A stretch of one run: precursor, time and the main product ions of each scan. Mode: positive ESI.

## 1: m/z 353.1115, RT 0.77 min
119.000 33
208.055 27
219.056 102
237.064 52
254.882 39
263.079 162
281.087 27
282.099 27
296.905 29
307.108 999
308.111 249
308.908 34
334.356 35
353.109 39

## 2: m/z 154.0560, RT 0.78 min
115.009 129
117.935 34
119.041 68
123.044 95
125.002 64
125.959 63
131.970 92
132.000 74
135.062 87
135.950 110
154.056 999

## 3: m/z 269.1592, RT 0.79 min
89.062 348
101.060 130
145.088 108
176.135 144
181.114 94
194.947 66
233.967 119
234.948 341
249.204 140
252.964 219
264.916 115
269.159 999

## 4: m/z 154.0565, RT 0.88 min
88.982 119
113.964 62
115.015 40
118.034 35
125.004 69
128.038 146
131.977 158
132.043 74
132.970 60
134.985 92
154.056 999

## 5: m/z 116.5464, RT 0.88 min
97.993 883
99.004 951
99.072 960
114.044 999

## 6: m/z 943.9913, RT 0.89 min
451.992 53
644.807 78
704.785 77
748.755 70
807.266 76
825.811 101
934.862 28
944.000 999

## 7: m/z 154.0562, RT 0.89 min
111.041 161
116.001 109
116.945 215
125.001 503
132.043 245
135.943 234
141.053 264
154.056 999

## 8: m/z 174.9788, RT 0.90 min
103.938 83
133.936 212
135.946 116
146.029 205
148.068 157
154.056 482
156.979 410
157.972 111
158.968 179
159.072 199
174.981 999

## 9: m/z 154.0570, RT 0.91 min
118.938 246
128.043 319
132.049 225
132.153 46
135.942 212
136.959 155
154.056 999

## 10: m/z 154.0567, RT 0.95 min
100.991 204
107.029 188
125.031 143
125.099 222
131.002 161
132.042 200
136.946 125
141.051 202
154.058 999

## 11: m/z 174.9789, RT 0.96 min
116.977 192
125.053 209
128.017 211
130.058 105
138.960 171
139.969 204
154.054 133
156.948 183
156.967 371
157.974 192
158.970 131
174.980 999

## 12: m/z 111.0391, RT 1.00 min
88.479 116
90.518 335
91.026 375
98.511 999
98.615 46
99.530 356

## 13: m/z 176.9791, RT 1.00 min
97.060 307
128.953 366
133.140 293
138.965 300
140.961 589
141.963 300
143.065 161
152.977 223
153.955 351
158.006 121
159.043 428
159.100 311
159.973 274
176.979 999

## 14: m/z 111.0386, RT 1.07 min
87.005 999
88.022 220
88.065 147
97.025 669

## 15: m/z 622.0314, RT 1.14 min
227.937 86
291.858 58
333.947 68
337.115 53
363.070 73
395.985 64
411.983 53
448.784 59
469.303 65
475.298 107
497.847 60
566.860 79
575.904 55
622.028 999

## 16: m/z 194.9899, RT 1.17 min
133.087 154
138.053 219
158.975 295
176.983 260
194.994 999

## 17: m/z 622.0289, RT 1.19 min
226.977 69
241.948 61
274.934 85
290.949 68
309.950 97
349.057 63
398.895 90
502.878 108
511.762 75
565.290 117
568.532 106
576.331 70
587.755 65
622.025 999

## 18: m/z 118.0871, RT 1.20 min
118.034 136
118.087 999
118.280 29

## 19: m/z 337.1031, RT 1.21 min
121.046 147
335.221 117
337.106 999

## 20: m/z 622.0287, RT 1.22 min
227.922 112
286.946 90
334.936 85
335.290 90
393.977 88
395.974 120
413.981 79
426.893 87
431.976 97
436.768 147
464.866 85
477.984 141
505.136 97
622.026 999

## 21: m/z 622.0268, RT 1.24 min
267.943 102
316.932 95
333.970 113
373.968 134
393.968 199
400.817 96
413.077 105
448.967 92
461.348 95
463.361 117
478.731 115
540.017 133
576.008 115
622.028 999

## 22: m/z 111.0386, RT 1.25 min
87.006 62
91.029 999
97.029 542
99.011 387

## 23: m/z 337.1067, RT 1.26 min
189.042 197
225.108 208
249.818 153
260.722 118
262.902 211
285.184 107
291.076 216
293.184 175
296.039 153
301.128 192
316.160 90
334.024 164
335.309 175
337.106 999

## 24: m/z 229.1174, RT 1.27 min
116.070 441
118.094 375
138.084 54
149.062 392
182.987 370
183.118 999
191.166 326

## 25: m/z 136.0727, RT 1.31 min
99.190 48
136.074 999

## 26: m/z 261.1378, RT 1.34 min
132.100 367
139.072 521
178.927 444
209.017 512
216.162 376
221.000 752
236.914 999
243.797 188
245.068 555
245.097 777
259.027 265

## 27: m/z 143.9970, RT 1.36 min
84.958 999
97.101 259
98.101 249
102.023 41
102.969 407
120.981 214
126.994 305
128.112 356
138.989 290

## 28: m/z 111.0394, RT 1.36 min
79.017 958
91.028 759
97.025 999
106.106 91

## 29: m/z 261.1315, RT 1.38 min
132.100 40
143.102 33
178.911 35
184.071 41
189.026 11
215.156 58
217.054 50
244.029 40
244.111 12
245.073 130
261.131 999

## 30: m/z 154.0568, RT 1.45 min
106.996 129
111.100 32
112.991 85
125.003 237
128.041 175
131.974 198
132.044 458
136.078 125
141.051 306
142.984 168
143.017 189
145.049 248
149.012 127
154.056 999

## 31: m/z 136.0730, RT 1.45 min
125.551 264
136.072 999

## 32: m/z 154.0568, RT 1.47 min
107.049 95
107.950 125
110.030 111
119.002 102
131.978 159
132.046 154
141.038 147
143.008 145
154.056 999

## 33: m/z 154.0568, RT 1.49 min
107.002 68
116.979 70
130.997 49
132.041 141
136.103 36
136.951 62
139.046 95
141.047 96
143.033 56
154.058 999

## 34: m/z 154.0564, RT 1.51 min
99.045 59
106.989 94
119.000 49
119.037 95
123.040 87
125.000 100
132.046 160
141.047 181
154.056 999

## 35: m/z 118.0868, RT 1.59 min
115.496 182
118.085 999

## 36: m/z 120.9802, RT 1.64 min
84.960 999
88.023 135
102.970 483
104.007 93
120.981 462

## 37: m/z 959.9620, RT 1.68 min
532.527 73
592.701 54
867.162 59
902.997 49
955.780 25
958.036 61
959.967 999

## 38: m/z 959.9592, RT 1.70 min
488.758 24
615.742 118
643.927 51
650.648 63
688.364 117
709.904 55
838.929 96
873.945 27
889.610 70
914.644 92
941.498 93
942.198 36
957.906 29
959.969 999

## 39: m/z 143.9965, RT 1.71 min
84.967 333
88.957 263
120.036 263
120.980 48
122.023 279
124.978 170
125.993 254
133.979 593
138.991 164
141.021 185
143.996 999

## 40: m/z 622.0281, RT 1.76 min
186.962 110
243.944 119
249.158 202
348.848 91
368.870 114
460.756 92
503.818 94
514.862 105
540.022 262
541.186 106
548.112 132
558.025 139
573.812 129
622.030 999

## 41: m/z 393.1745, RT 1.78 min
195.050 110
195.117 82
249.156 84
251.933 94
274.938 79
286.957 105
318.371 124
322.904 89
327.164 87
333.147 174
350.167 92
355.875 105
365.338 149
393.174 999

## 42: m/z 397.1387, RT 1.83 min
121.081 77
175.022 85
207.046 71
251.086 85
263.088 105
266.188 78
278.851 113
307.114 169
308.794 92
323.030 89
351.133 999
351.192 95
352.143 208
354.349 66

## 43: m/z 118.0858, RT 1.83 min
118.086 999

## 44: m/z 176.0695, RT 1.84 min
113.069 50
113.962 44
125.004 28
147.028 40
154.057 406
156.055 47
156.958 25
158.001 88
158.968 112
176.072 999

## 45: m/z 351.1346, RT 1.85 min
115.109 178
161.060 227
186.095 356
207.051 156
220.997 219
223.080 222
248.940 255
259.077 370
265.084 172
302.017 222
313.886 150
327.241 178
331.187 246
351.133 999

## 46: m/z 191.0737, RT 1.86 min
138.043 160
143.994 75
154.963 110
159.032 131
162.002 91
163.008 100
169.051 33
174.975 369
191.075 999

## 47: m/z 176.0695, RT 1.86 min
98.973 39
106.963 60
132.042 178
133.979 74
146.961 68
154.060 153
156.925 40
156.982 62
158.159 81
158.972 60
159.971 43
167.021 52
176.072 999

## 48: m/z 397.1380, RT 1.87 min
110.070 33
175.028 36
219.050 42
263.080 83
281.087 55
307.107 197
308.092 27
308.117 39
351.131 999
351.200 30
352.138 287
353.132 70
387.094 26
395.178 30

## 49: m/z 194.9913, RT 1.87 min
84.962 116
113.964 121
120.080 126
130.964 113
135.043 151
153.055 130
157.970 108
158.003 170
158.969 257
176.070 227
176.982 351
194.993 999

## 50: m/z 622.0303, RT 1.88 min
204.969 75
245.937 76
289.941 72
393.965 110
448.806 96
457.972 82
477.998 86
487.300 104
487.369 97
514.774 67
519.563 70
540.003 76
597.756 95
622.025 999

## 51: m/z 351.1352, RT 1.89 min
179.076 195
201.043 246
246.084 164
263.081 313
264.091 162
276.856 210
281.875 164
296.860 149
303.232 136
314.883 143
328.237 160
349.147 145
349.195 151
351.134 999

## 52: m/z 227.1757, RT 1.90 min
111.049 321
150.038 361
151.037 341
166.957 89
174.987 485
180.017 603
184.942 430
184.967 455
185.040 406
192.038 999
207.988 400
211.085 158

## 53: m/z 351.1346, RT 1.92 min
166.088 432
189.010 248
219.056 999
220.058 224
241.065 280
248.932 208
294.905 332
308.103 216
311.049 240
315.376 296
333.120 264
340.070 352
349.144 372
349.307 288

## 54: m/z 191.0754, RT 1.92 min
84.959 138
100.997 130
145.051 119
158.166 45
162.142 20
168.073 161
174.984 147
177.011 118
191.076 999

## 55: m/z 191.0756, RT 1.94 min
130.049 92
132.045 127
143.999 144
148.851 27
160.056 836
162.005 86
163.012 54
165.026 177
169.058 153
169.960 77
191.076 999

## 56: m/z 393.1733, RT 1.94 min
205.077 120
223.995 122
262.920 151
302.096 153
310.999 172
321.874 227
329.897 160
336.883 198
337.864 122
337.945 128
366.050 118
376.175 160
390.879 133
393.170 999

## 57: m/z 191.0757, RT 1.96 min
138.044 415
144.001 63
147.047 77
154.966 82
160.056 396
162.005 93
168.073 82
172.974 80
173.062 83
174.978 149
191.074 999

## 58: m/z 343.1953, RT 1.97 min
89.061 186
133.086 150
137.138 211
163.092 161
181.108 255
201.153 224
211.032 222
218.093 230
219.122 199
252.908 165
265.017 153
298.175 138
341.273 140
343.197 999

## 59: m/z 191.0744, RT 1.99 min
130.050 288
134.061 281
138.052 50
143.994 434
144.108 263
155.007 252
160.058 999
162.007 512
191.077 494

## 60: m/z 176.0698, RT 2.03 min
106.992 10
110.030 11
125.003 12
131.003 11
132.043 46
141.049 26
145.050 25
154.056 167
155.060 15
156.954 19
156.974 13
159.028 10
163.025 25
176.070 999

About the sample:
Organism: Homo sapiens
Acquired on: maXis
Preparation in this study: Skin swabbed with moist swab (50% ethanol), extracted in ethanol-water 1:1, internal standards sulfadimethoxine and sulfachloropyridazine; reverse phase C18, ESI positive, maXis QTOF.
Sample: material: facial skin swab; method: C18 reverse phase, ESI positive, maXis; extract: ethanol-water 1:1; clinical group: healthy
Project: Shiseido skin samples
Keywords: skin, beauty products
Repository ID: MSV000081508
